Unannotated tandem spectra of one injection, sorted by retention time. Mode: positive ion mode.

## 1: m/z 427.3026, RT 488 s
191.113  626 / 197.135  469 / 220.933  488 / 248.245  432 / 265.204  423 / 271.169  460 / 285.089  488 / 288.918  1058 / 303.267  929 / 338.229  442 / 351.292  791 / 366.227  451 / 406.793  616 / 408.329  469 / 419.174  432 / 424.307  460 / 425.323  3699 / 427.301  10000

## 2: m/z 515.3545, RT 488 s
513.341  10000 / 515.349  1879

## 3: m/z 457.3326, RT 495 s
118.942  629 / 173.132  598 / 221.194  751 / 222.184  721 / 249.067  598 / 261.133  905 / 270.127  598 / 281.170  721 / 287.773  889 / 315.162  629 / 358.182  598 / 396.209  690 / 405.201  660 / 409.354  751 / 413.265  660 / 417.228  598 / 454.319  767 / 457.330  10000

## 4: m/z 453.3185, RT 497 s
119.086  2500 / 149.136  2944 / 158.076  3889 / 159.111  2888 / 187.154  2556 / 203.072  2666 / 220.913  2888 / 243.206  2500 / 262.073  2556 / 322.269  2556 / 329.328  2666 / 349.212  2500 / 351.203  2722 / 379.214  2888 / 411.455  2500 / 450.195  2778 / 451.188  2500 / 453.318  10000

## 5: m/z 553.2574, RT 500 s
161.133  829 / 193.012  637 / 289.179  652 / 325.162  652 / 339.291  800 / 341.292  682 / 349.207  637 / 381.204  667 / 403.200  652 / 436.965  741 / 441.294  756 / 461.912  711 / 466.251  652 / 474.474  652 / 535.464  667 / 549.089  682 / 551.353  5127 / 553.256  10000

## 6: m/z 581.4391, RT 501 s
225.223  667 / 231.027  625 / 249.161  569 / 265.194  611 / 345.245  695 / 387.286  653 / 462.267  806 / 484.278  555 / 488.285  597 / 533.357  542 / 544.254  709 / 551.335  597 / 563.417  1528 / 578.420  1014 / 578.874  639 / 579.351  639 / 579.467  583 / 581.436  10000

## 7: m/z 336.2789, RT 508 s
131.002  992 / 149.016  580 / 178.129  689 / 180.117  520 / 187.135  617 / 189.133  508 / 224.146  532 / 279.188  532 / 281.214  496 / 293.214  750 / 297.211  496 / 307.238  508 / 313.222  544 / 317.305  980 / 320.282  593 / 329.385  641 / 334.203  580 / 336.276  10000

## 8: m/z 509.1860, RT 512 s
135.116  532 / 140.068  667 / 152.066  511 / 171.111  542 / 188.105  511 / 218.962  563 / 237.188  563 / 256.259  532 / 285.297  542 / 353.217  939 / 386.191  10000 / 387.194  2700 / 388.188  1126 / 421.270  542 / 467.305  626 / 506.336  824 / 507.333  3701 / 509.185  4412

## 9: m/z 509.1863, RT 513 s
165.088  383 / 195.096  711 / 254.146  463 / 266.187  431 / 277.156  431 / 282.308  423 / 334.156  391 / 353.207  527 / 386.190  10000 / 387.194  999 / 387.365  407 / 388.186  2284 / 433.249  423 / 456.802  423 / 462.815  399 / 475.801  431 / 507.329  1357 / 509.185  5249

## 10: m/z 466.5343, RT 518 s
123.113  718 / 129.991  427 / 134.098  518 / 167.110  400 / 178.111  436 / 211.204  427 / 215.092  446 / 242.282  409 / 265.968  400 / 302.187  473 / 361.712  427 / 379.133  464 / 382.177  400 / 413.363  418 / 423.344  446 / 463.292  1146 / 463.778  1591 / 466.535  10000

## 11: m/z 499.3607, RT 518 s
123.118  903 / 154.056  732 / 181.855  732 / 200.209  685 / 205.199  888 / 226.954  1963 / 227.961  888 / 284.273  701 / 327.258  685 / 476.788  826 / 485.355  701 / 496.588  1262 / 497.237  1013 / 497.322  2321 / 497.369  966 / 497.437  903 / 497.827  748 / 499.362  10000

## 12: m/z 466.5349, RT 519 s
95.086  580 / 157.017  652 / 174.092  580 / 200.953  664 / 213.010  701 / 229.108  628 / 289.210  664 / 299.102  640 / 329.321  918 / 343.096  580 / 404.287  592 / 427.832  628 / 431.350  1510 / 432.137  592 / 437.315  664 / 456.892  568 / 463.285  701 / 466.535  10000

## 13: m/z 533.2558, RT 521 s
460.266  406 / 462.203  401 / 485.197  324 / 486.201  440 / 490.235  522 / 500.218  1193 / 501.225  401 / 502.230  522 / 504.247  324 / 505.252  343 / 515.243  4160 / 516.246  1517 / 517.257  396 / 518.217  319 / 518.246  411 / 530.524  469 / 531.535  314 / 533.254  10000

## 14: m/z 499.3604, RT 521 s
125.095  663 / 127.111  842 / 156.170  696 / 226.951  1294 / 240.269  728 / 254.283  728 / 353.227  777 / 365.298  1278 / 366.303  777 / 392.308  760 / 405.217  745 / 412.307  679 / 425.328  679 / 435.689  728 / 495.600  728 / 497.358  679 / 497.398  745 / 499.359  10000

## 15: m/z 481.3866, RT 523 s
220.209  222 / 220.933  227 / 231.206  227 / 239.233  214 / 276.934  214 / 293.254  218 / 311.217  356 / 312.162  222 / 411.306  721 / 412.314  209 / 433.809  214 / 439.448  258 / 462.404  205 / 462.433  200 / 475.310  227 / 479.314  205 / 479.373  254 / 481.384  10000

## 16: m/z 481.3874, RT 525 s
147.112  285 / 157.046  279 / 159.928  309 / 201.128  327 / 235.209  491 / 254.282  424 / 288.917  364 / 311.216  443 / 315.127  309 / 335.146  279 / 337.303  346 / 411.307  461 / 411.777  340 / 427.378  279 / 443.362  285 / 465.516  443 / 478.279  297 / 481.386  10000

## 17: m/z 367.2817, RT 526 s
153.069  941 / 158.965  710 / 279.259  663 / 286.097  633 / 292.165  756 / 295.166  725 / 301.139  741 / 310.183  710 / 324.326  663 / 350.960  741 / 351.213  695 / 352.255  911 / 352.313  663 / 353.298  787 / 365.099  941 / 365.169  679 / 365.299  803 / 367.281  10000

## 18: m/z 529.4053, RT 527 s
91.056  1456 / 277.246  1709 / 289.172  1772 / 361.118  1550 / 387.118  1456 / 415.250  1456 / 420.221  1425 / 429.348  1487 / 471.250  1709 / 493.361  1456 / 494.705  1709 / 498.284  1614 / 499.203  1614 / 505.262  2595 / 515.240  5063 / 527.297  1550 / 527.360  1930 / 529.408  10000

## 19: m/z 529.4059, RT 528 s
108.076  867 / 111.082  884 / 119.082  901 / 249.145  901 / 251.143  884 / 444.232  867 / 458.249  919 / 461.232  970 / 471.184  1351 / 476.264  1283 / 500.220  4106 / 501.236  1161 / 501.854  1144 / 505.209  1248 / 505.258  884 / 515.241  10000 / 527.370  988 / 529.406  6812

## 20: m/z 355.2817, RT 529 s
162.947  185 / 163.018  155 / 165.162  185 / 187.050  155 / 188.201  220 / 190.073  185 / 199.174  198 / 220.938  594 / 262.895  185 / 279.115  198 / 288.932  190 / 289.104  168 / 292.900  233 / 326.160  190 / 353.196  241 / 353.265  392 / 353.303  2162 / 355.282  10000

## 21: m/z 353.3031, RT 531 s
99.060  178 / 107.068  278 / 151.108  235 / 164.080  248 / 199.008  248 / 219.194  178 / 225.041  178 / 281.096  183 / 293.207  174 / 302.232  183 / 338.313  209 / 350.274  209 / 350.415  222 / 350.792  270 / 351.177  300 / 351.230  187 / 351.286  200 / 353.302  10000

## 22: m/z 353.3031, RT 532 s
121.066  387 / 160.139  356 / 169.164  363 / 226.880  332 / 227.048  403 / 238.096  340 / 248.163  348 / 282.155  387 / 284.289  371 / 301.184  348 / 313.260  474 / 318.158  348 / 336.302  474 / 350.787  442 / 351.191  608 / 351.306  419 / 351.791  427 / 353.302  10000

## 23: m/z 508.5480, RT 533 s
113.056  1368 / 153.130  1263 / 211.090  1421 / 215.109  1158 / 223.181  1421 / 235.144  1184 / 256.263  2316 / 284.299  1395 / 285.294  1184 / 297.036  1184 / 379.294  1210 / 433.237  1158 / 465.254  1263 / 471.360  1263 / 490.138  1342 / 492.401  1368 / 496.402  1289 / 508.542  10000

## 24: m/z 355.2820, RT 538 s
102.070  216 / 111.078  242 / 182.035  267 / 215.135  277 / 220.933  221 / 226.952  378 / 278.061  277 / 283.869  211 / 289.927  272 / 295.169  367 / 295.287  257 / 302.249  282 / 313.282  382 / 337.142  226 / 353.200  242 / 353.251  231 / 353.301  4102 / 355.282  10000

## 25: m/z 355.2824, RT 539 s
116.848  579 / 147.088  475 / 165.160  337 / 187.069  363 / 207.985  372 / 249.098  380 / 264.870  570 / 267.295  406 / 277.209  328 / 289.030  337 / 295.280  692 / 316.226  380 / 339.837  337 / 341.302  337 / 353.189  346 / 353.268  709 / 353.303  1279 / 355.281  10000

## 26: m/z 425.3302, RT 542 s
125.093  806 / 141.085  786 / 147.112  904 / 158.118  806 / 177.167  1179 / 198.102  1022 / 210.132  806 / 217.198  1080 / 235.202  864 / 288.922  1906 / 312.127  943 / 324.914  884 / 346.244  1002 / 392.205  963 / 408.319  864 / 423.212  1257 / 423.344  10000 / 425.325  963

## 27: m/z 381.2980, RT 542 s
105.072  401 / 107.082  433 / 109.101  1815 / 110.103  368 / 111.114  376 / 127.112  458 / 167.171  384 / 188.102  466 / 238.219  376 / 297.023  376 / 297.294  368 / 321.283  466 / 327.268  417 / 353.271  384 / 373.803  392 / 378.784  384 / 379.187  556 / 381.296  10000

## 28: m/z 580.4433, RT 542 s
124.109  521 / 162.988  608 / 171.138  4529 / 172.136  554 / 199.168  10000 / 200.172  1444 / 271.086  532 / 303.218  489 / 333.188  586 / 399.321  576 / 441.286  869 / 456.321  500 / 562.400  739 / 566.334  500 / 577.385  771 / 578.453  739 / 578.872  651 / 580.440  5190

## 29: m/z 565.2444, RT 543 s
171.138  2208 / 185.147  925 / 199.170  1757 / 226.950  746 / 227.202  1335 / 296.327  578 / 393.223  631 / 420.232  936 / 421.230  1367 / 452.215  704 / 464.225  610 / 478.228  1010 / 493.251  694 / 503.244  2639 / 504.240  936 / 506.244  620 / 537.252  925 / 565.243  10000

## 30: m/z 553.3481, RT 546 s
186.085  702 / 385.925  551 / 387.773  539 / 441.328  564 / 445.305  739 / 451.141  564 / 467.361  551 / 485.359  10000 / 486.361  5112 / 487.361  1140 / 488.363  789 / 504.251  526 / 507.337  539 / 550.317  551 / 551.267  564 / 551.354  2256 / 551.443  576 / 551.803  539

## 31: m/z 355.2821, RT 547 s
113.096  466 / 125.060  355 / 200.860  382 / 235.132  327 / 264.863  336 / 270.101  401 / 288.922  420 / 290.928  439 / 295.283  793 / 332.314  392 / 334.050  448 / 353.189  420 / 353.226  298 / 353.263  494 / 353.300  2874 / 355.281  10000

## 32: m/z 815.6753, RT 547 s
265.964  638 / 290.076  638 / 301.177  667 / 334.938  710 / 355.277  1797 / 356.281  1421 / 356.913  754 / 357.300  826 / 372.054  826 / 393.160  754 / 454.274  696 / 485.358  10000 / 486.360  3115 / 487.354  724 / 609.424  652 / 656.749  667 / 680.286  768 / 751.483  667

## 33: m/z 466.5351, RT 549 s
125.135  298 / 149.127  229 / 173.082  266 / 204.085  271 / 223.211  282 / 251.185  266 / 283.175  276 / 315.296  250 / 329.822  266 / 405.312  271 / 426.341  223 / 445.371  457 / 449.376  282 / 462.750  260 / 463.278  393 / 463.777  319 / 464.773  234 / 466.533  10000

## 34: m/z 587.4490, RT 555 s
106.055  941 / 129.093  858 / 149.059  924 / 191.169  858 / 192.139  743 / 205.127  974 / 228.957  858 / 249.179  842 / 262.224  809 / 279.231  776 / 319.196  792 / 449.181  858 / 486.356  743 / 570.457  825 / 584.362  875 / 585.311  1089 / 585.389  2244 / 587.449  10000

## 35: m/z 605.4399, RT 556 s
193.157  188 / 280.195  165 / 365.233  249 / 366.244  186 / 503.364  265 / 517.382  237 / 518.395  165 / 518.409  228 / 519.397  214 / 536.397  163 / 551.382  174 / 559.397  1678 / 559.455  253 / 560.395  686 / 561.396  205 / 587.427  493 / 603.418  216 / 605.437  10000

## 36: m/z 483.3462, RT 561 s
167.071  778 / 212.234  515 / 229.798  602 / 244.938  502 / 310.259  552 / 341.261  515 / 353.163  602 / 360.048  552 / 397.247  527 / 425.028  590 / 427.259  640 / 450.232  502 / 451.402  540 / 480.549  2408 / 481.262  3274 / 481.451  527 / 481.555  2610 / 483.342  10000

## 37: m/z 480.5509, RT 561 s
140.068  1498 / 163.156  1498 / 188.099  1708 / 225.166  1498 / 273.247  1394 / 285.212  1603 / 345.903  1603 / 367.404  1708 / 369.333  1567 / 412.812  1603 / 413.504  1638 / 415.355  2021 / 415.388  2195 / 444.339  1428 / 462.314  1428 / 467.868  1638 / 478.166  1428 / 480.548  10000

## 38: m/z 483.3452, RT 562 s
125.062  465 / 138.134  465 / 177.117  518 / 244.216  476 / 255.289  962 / 310.344  465 / 359.829  476 / 373.203  497 / 381.970  571 / 408.002  476 / 418.220  592 / 428.363  581 / 449.798  508 / 469.411  581 / 480.548  2971 / 481.260  4111 / 481.553  2484 / 483.343  10000

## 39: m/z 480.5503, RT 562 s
109.100  1250 / 118.067  1172 / 137.134  1250 / 155.172  1198 / 241.193  1094 / 254.282  1797 / 258.288  1510 / 283.900  1744 / 307.221  1276 / 313.286  989 / 376.189  1094 / 395.128  1146 / 415.355  1719 / 448.254  1328 / 464.320  1146 / 474.309  1198 / 478.201  1068 / 480.548  10000

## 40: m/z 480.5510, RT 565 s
119.022  842 / 184.892  920 / 188.097  743 / 211.024  803 / 232.127  1096 / 240.263  783 / 258.278  822 / 282.322  900 / 298.162  1057 / 320.866  783 / 355.137  1037 / 395.670  1116 / 400.323  763 / 409.966  998 / 410.990  861 / 476.166  822 / 477.299  842 / 480.548  10000

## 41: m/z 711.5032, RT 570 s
149.091  767 / 159.116  749 / 261.174  713 / 264.242  731 / 350.223  945 / 415.789  856 / 440.216  713 / 443.907  838 / 444.204  731 / 483.315  767 / 505.321  1550 / 623.304  856 / 649.308  980 / 690.880  731 / 692.906  909 / 709.412  1355 / 709.471  767 / 711.500  10000

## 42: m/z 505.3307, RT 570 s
133.099  3416 / 158.965  3501 / 171.043  3750 / 208.260  4834 / 214.123  4500 / 256.260  4167 / 257.274  3916 / 284.295  6084 / 301.162  3416 / 324.243  3667 / 340.354  3916 / 371.160  3584 / 379.259  3501 / 441.256  3999 / 458.398  4500 / 470.286  4500 / 503.415  3501 / 505.326  10000

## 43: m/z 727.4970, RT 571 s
213.073  995 / 238.154  1234 / 253.136  828 / 257.100  960 / 260.089  864 / 281.171  1057 / 297.164  1304 / 325.195  978 / 327.216  802 / 329.158  2018 / 385.219  1057 / 401.171  1577 / 485.272  2820 / 499.290  1736 / 513.310  1621 / 514.310  784 / 639.406  793 / 727.495  10000

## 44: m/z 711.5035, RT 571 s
69.961  644 / 226.954  740 / 233.913  562 / 289.185  630 / 310.880  575 / 321.240  562 / 400.244  589 / 436.104  685 / 451.199  685 / 474.916  616 / 475.406  630 / 483.344  589 / 596.799  630 / 597.967  589 / 613.425  685 / 708.459  562 / 709.158  644 / 711.499  10000

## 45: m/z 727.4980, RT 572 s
197.078  372 / 241.101  549 / 281.171  327 / 285.128  384 / 297.165  536 / 325.198  536 / 329.157  667 / 330.162  372 / 341.192  439 / 385.219  358 / 401.174  425 / 413.252  933 / 485.268  1042 / 486.275  333 / 499.288  358 / 513.299  486 / 527.312  443 / 727.495  10000

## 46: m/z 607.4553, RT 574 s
123.040  800 / 145.032  768 / 166.062  800 / 167.066  768 / 195.102  815 / 225.072  925 / 226.951  815 / 279.192  2524 / 337.195  1379 / 351.209  753 / 365.226  2445 / 366.231  1693 / 464.340  1129 / 487.353  800 / 491.135  878 / 512.836  831 / 605.427  1144 / 607.453  10000

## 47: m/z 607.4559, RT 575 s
180.066  390 / 251.159  589 / 279.194  435 / 298.919  398 / 365.229  1797 / 366.235  692 / 404.912  442 / 435.304  670 / 463.339  457 / 464.345  648 / 537.450  457 / 569.426  435 / 570.319  501 / 588.427  677 / 589.438  950 / 591.417  435 / 605.432  1267 / 607.453  10000

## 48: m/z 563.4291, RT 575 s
129.089  357 / 141.087  288 / 158.960  480 / 163.144  322 / 184.070  309 / 226.943  302 / 247.220  357 / 293.219  350 / 297.242  295 / 311.217  1118 / 362.920  480 / 383.274  363 / 422.410  343 / 520.218  329 / 545.447  336 / 561.337  501 / 561.408  1111 / 563.427  10000

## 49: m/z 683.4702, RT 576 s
197.079  1428 / 213.075  1134 / 237.143  1149 / 281.171  1252 / 285.133  1738 / 297.163  2003 / 298.169  1547 / 325.193  1149 / 369.224  2195 / 371.157  1134 / 399.197  1635 / 441.245  3401 / 442.248  1282 / 455.264  1090 / 483.290  1046 / 511.322  1075 / 665.455  1119 / 683.467  10000

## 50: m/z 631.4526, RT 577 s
135.119  305 / 226.951  526 / 311.216  844 / 312.226  360 / 313.157  401 / 361.239  311 / 497.325  491 / 528.331  339 / 529.337  353 / 545.409  353 / 546.834  325 / 563.427  10000 / 563.549  381 / 564.430  3953 / 565.428  1038 / 628.344  374 / 629.432  436 / 631.450  533

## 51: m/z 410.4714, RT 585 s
125.057  775 / 135.001  589 / 187.222  635 / 188.146  543 / 214.269  729 / 215.258  744 / 227.148  744 / 249.079  682 / 288.976  682 / 323.221  512 / 368.859  558 / 371.156  574 / 375.194  945 / 391.321  651 / 399.039  620 / 407.078  589 / 408.328  589 / 410.473  10000

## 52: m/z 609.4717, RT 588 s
174.936  442 / 224.921  401 / 225.101  434 / 293.204  483 / 299.291  483 / 310.305  459 / 322.237  369 / 355.289  377 / 477.218  344 / 478.297  360 / 483.298  360 / 505.356  352 / 518.269  393 / 575.441  393 / 578.257  360 / 606.440  385 / 606.883  344 / 609.469  10000

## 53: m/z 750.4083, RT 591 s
215.135  1068 / 226.953  921 / 301.229  939 / 306.896  958 / 341.152  1197 / 428.882  939 / 609.460  1068 / 613.445  958 / 654.311  939 / 693.362  958 / 709.376  10000 / 710.385  4309 / 711.381  4824 / 712.377  2837 / 713.376  939 / 746.830  976 / 748.473  1252 / 750.412  1492

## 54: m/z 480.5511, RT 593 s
191.109  656 / 193.128  656 / 221.046  656 / 229.292  593 / 242.291  542 / 253.253  530 / 254.287  618 / 300.005  618 / 323.242  555 / 354.939  530 / 419.312  517 / 441.285  668 / 446.276  706 / 458.135  542 / 460.280  567 / 463.313  517 / 478.508  530 / 480.550  10000

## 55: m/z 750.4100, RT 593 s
226.953  1240 / 259.948  706 / 270.977  722 / 301.174  659 / 311.938  691 / 364.291  675 / 366.936  691 / 373.109  706 / 589.433  801 / 613.423  1288 / 641.413  675 / 654.219  754 / 709.381  10000 / 710.385  5869 / 711.386  3030 / 712.373  2637 / 729.352  785 / 746.839  848

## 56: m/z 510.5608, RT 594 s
113.023  585 / 240.164  657 / 256.263  1135 / 257.265  609 / 282.316  2605 / 284.293  980 / 308.895  585 / 319.726  585 / 492.544  1111 / 493.542  693 / 507.300  657 / 507.337  956 / 507.800  705 / 508.332  1266 / 508.377  992 / 508.545  8564 / 508.579  10000 / 510.560  8994

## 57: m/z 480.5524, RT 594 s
139.073  505 / 144.079  611 / 184.893  544 / 189.166  478 / 210.031  544 / 210.054  531 / 349.820  491 / 352.326  571 / 440.150  518 / 442.307  956 / 445.738  571 / 452.237  598 / 463.411  531 / 468.416  518 / 477.282  571 / 477.327  558 / 478.763  558 / 480.548  10000

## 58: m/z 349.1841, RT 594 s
151.096  589 / 235.939  791 / 266.954  741 / 275.122  757 / 288.909  623 / 303.177  640 / 349.182  10000

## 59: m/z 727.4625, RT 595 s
226.951  1064 / 252.877  909 / 265.966  870 / 270.193  812 / 271.025  812 / 298.163  948 / 301.212  967 / 331.173  890 / 362.927  870 / 405.281  851 / 509.880  890 / 524.818  1373 / 525.841  870 / 592.278  1393 / 723.514  1160 / 724.763  967 / 725.474  4565 / 727.461  10000

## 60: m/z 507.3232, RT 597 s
105.072  2267 / 155.078  2349 / 240.267  1943 / 254.288  4697 / 256.265  1700 / 271.235  1984 / 282.310  3726 / 284.293  3157 / 285.301  1863 / 331.166  1903 / 417.229  1781 / 423.328  1984 / 465.891  2146 / 467.353  7329 / 468.366  2915 / 493.552  2227 / 505.276  1741 / 507.325  10000

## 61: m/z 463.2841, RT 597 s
111.043  7048 / 209.948  5899 / 214.261  7706 / 226.948  7706 / 227.953  6228 / 246.158  8193 / 256.969  7868 / 270.318  5737 / 272.288  8526 / 308.895  6228 / 327.934  10000 / 393.214  6228 / 393.919  7377 / 398.352  7706 / 414.947  6228 / 461.366  6395 / 461.403  6066

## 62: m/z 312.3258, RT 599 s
102.088  1597 / 109.098  605 / 141.118  1174 / 158.960  715 / 172.169  826 / 226.946  679 / 267.191  697 / 293.183  1101 / 293.691  1064 / 312.326  10000

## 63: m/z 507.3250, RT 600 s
158.965  1501 / 171.064  1570 / 243.957  1741 / 254.286  2355 / 256.266  2014 / 257.265  2695 / 258.279  1672 / 259.277  1501 / 282.322  1536 / 284.297  2524 / 304.040  1775 / 306.900  1570 / 323.211  2355 / 351.015  1741 / 352.393  1775 / 467.352  3687 / 499.293  2389 / 507.325  10000

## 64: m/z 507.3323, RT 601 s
102.092  3999 / 173.981  3926 / 256.266  10000 / 272.944  3186 / 273.010  3333 / 282.312  6519 / 283.112  3333 / 283.323  3630 / 284.296  9775 / 286.333  3704 / 313.335  3926 / 338.375  3259 / 365.149  3999 / 404.808  3777 / 417.260  4592 / 439.148  3481 / 467.352  3853 / 492.548  4963

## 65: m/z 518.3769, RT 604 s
243.948  699 / 281.053  775 / 295.228  669 / 305.131  5215 / 306.142  1216 / 350.933  699 / 355.110  669 / 361.193  6929 / 362.191  2325 / 363.190  821 / 417.254  2446 / 448.865  745 / 451.377  2462 / 452.381  1595 / 473.316  10000 / 474.319  4119 / 475.328  1018 / 518.371  1702

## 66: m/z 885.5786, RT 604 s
158.964  499 / 161.017  489 / 226.948  1091 / 265.969  762 / 383.169  461 / 410.466  941 / 411.472  621 / 413.266  4402 / 414.262  602 / 421.278  508 / 451.377  677 / 452.382  687 / 492.554  536 / 493.551  602 / 494.567  753 / 495.300  10000 / 496.302  3923 / 497.301  818

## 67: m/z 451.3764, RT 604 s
141.054  646 / 189.010  531 / 239.144  516 / 254.108  574 / 315.155  545 / 318.872  516 / 320.866  760 / 356.778  660 / 393.217  531 / 396.367  588 / 413.260  2625 / 413.342  631 / 414.268  1564 / 419.279  732 / 421.233  531 / 431.305  717 / 449.261  588 / 451.376  10000

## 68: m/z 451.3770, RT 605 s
109.107  519 / 215.997  434 / 226.956  359 / 246.938  349 / 300.146  368 / 341.245  415 / 362.193  330 / 382.328  481 / 382.819  330 / 393.342  349 / 413.267  1160 / 413.344  368 / 435.195  349 / 437.223  387 / 449.197  613 / 449.305  443 / 449.515  415 / 451.376  10000

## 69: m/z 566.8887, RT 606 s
123.892  2396 / 160.970  2917 / 226.949  8960 / 263.176  2656 / 281.254  2551 / 283.263  2656 / 294.944  7603 / 357.700  2448 / 362.930  6250 / 403.356  2500 / 430.914  10000 / 432.924  2656 / 503.393  2448 / 548.325  4270 / 563.628  3489 / 564.369  2551 / 564.560  2864 / 565.340  4011

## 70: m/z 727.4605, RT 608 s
252.879  787 / 258.118  899 / 261.100  880 / 283.273  880 / 285.135  824 / 287.148  787 / 309.212  843 / 320.865  1255 / 343.191  936 / 387.251  861 / 388.854  880 / 427.370  824 / 449.189  824 / 535.242  805 / 581.342  899 / 657.364  1367 / 723.476  974 / 727.458  10000

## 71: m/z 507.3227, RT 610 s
142.058  2062 / 184.098  1538 / 224.241  1384 / 256.266  3816 / 257.259  1323 / 270.315  2615 / 271.322  1384 / 282.316  3293 / 284.290  2830 / 285.320  1477 / 304.971  1415 / 309.314  1323 / 419.226  2216 / 437.233  2277 / 446.372  1508 / 492.545  2339 / 505.294  1447 / 507.316  10000

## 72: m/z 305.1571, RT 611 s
139.988  415 / 158.963  448 / 216.899  426 / 231.121  469 / 238.957  502 / 239.933  393 / 248.131  458 / 260.181  502 / 303.105  1332 / 303.229  480 / 305.157  10000

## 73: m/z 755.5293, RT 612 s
161.141  769 / 169.045  895 / 226.947  923 / 319.132  755 / 352.800  728 / 430.912  979 / 471.146  1189 / 491.334  741 / 551.115  769 / 689.287  714 / 694.356  825 / 696.352  993 / 709.381  755 / 710.384  4768 / 711.383  10000 / 712.378  6743 / 713.385  2588 / 755.525  1371

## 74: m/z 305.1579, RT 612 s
303.105  1478 / 305.156  10000

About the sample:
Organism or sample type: Cyanobacteria
Instrument: maXis
Preparation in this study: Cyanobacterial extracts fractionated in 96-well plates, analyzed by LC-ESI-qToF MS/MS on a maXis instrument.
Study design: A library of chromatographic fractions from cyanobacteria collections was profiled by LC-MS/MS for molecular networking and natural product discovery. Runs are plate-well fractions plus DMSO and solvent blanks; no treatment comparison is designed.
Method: LC-ESI-qToF MS/MS, maXis
Study: Cyanobacteria
